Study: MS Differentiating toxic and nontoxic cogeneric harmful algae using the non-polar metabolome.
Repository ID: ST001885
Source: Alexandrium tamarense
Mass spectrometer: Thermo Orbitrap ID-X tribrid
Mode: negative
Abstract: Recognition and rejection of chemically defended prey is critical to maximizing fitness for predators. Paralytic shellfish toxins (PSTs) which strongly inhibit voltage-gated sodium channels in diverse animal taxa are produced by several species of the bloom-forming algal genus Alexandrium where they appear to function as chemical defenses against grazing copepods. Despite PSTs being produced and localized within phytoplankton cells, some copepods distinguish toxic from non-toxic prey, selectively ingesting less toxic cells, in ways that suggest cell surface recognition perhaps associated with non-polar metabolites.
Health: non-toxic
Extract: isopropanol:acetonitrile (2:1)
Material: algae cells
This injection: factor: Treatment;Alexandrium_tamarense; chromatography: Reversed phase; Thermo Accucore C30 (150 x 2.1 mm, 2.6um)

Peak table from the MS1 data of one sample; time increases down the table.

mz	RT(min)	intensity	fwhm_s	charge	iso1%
698.404	2.33	1.3e5	5	-	-
787.477	2.33	1.2e5	3	1	75
809.458	2.33	1.2e5	8	-	-
524.360	2.33	1.1e5	9	-	-
363.209	2.33	1.1e5	3	-	-
717.378	2.33	1.1e5	6	-	-
817.475	2.33	1.1e5	6	-	-
779.438	2.33	1.0e5	7	-	-
931.571	2.33	9.8e4	4	-	-
451.039	2.33	9.4e4	6	-	-
421.309	2.33	8.6e4	2	-	-
250.995	2.33	8.4e4	19	-	-
449.007	2.33	8.3e4	6	-	-
1025.489	2.34	3.1e5	8	1	38
783.457	2.34	3.1e5	3	1	45
428.158	2.34	2.9e5	3	1	27
411.359	2.34	2.6e5	3	-	-
718.475	2.34	2.5e5	4	1	46
889.499	2.34	2.1e5	9	1	63
1021.565	2.34	2.1e5	5	-	-
381.337	2.34	2.0e5	4	-	-
512.360	2.34	1.7e5	4	-	-
755.383	2.34	1.3e5	6	-	-
820.449	2.34	1.3e5	6	-	-
781.453	2.34	1.2e5	6	1	57
391.001	2.34	1.2e5	12	-	-
567.088	2.34	1.1e5	3	-	-
502.331	2.34	1.1e5	4	-	-
1033.538	2.34	1.1e5	10	-	-
483.009	2.34	1.1e5	13	-	-
930.518	2.34	1.1e5	6	-	-
931.471	2.34	1.1e5	7	-	-
458.313	2.34	1.0e5	3	-	-
204.989	2.34	9.9e4	14	-	-
368.999	2.34	9.8e4	13	-	-
553.449	2.34	9.4e4	6	-	-
986.622	2.34	9.3e4	5	-	-
525.417	2.34	8.7e4	11	-	-
448.284	2.34	8.3e4	2	-	-
411.210	2.34	8.0e4	4	-	-
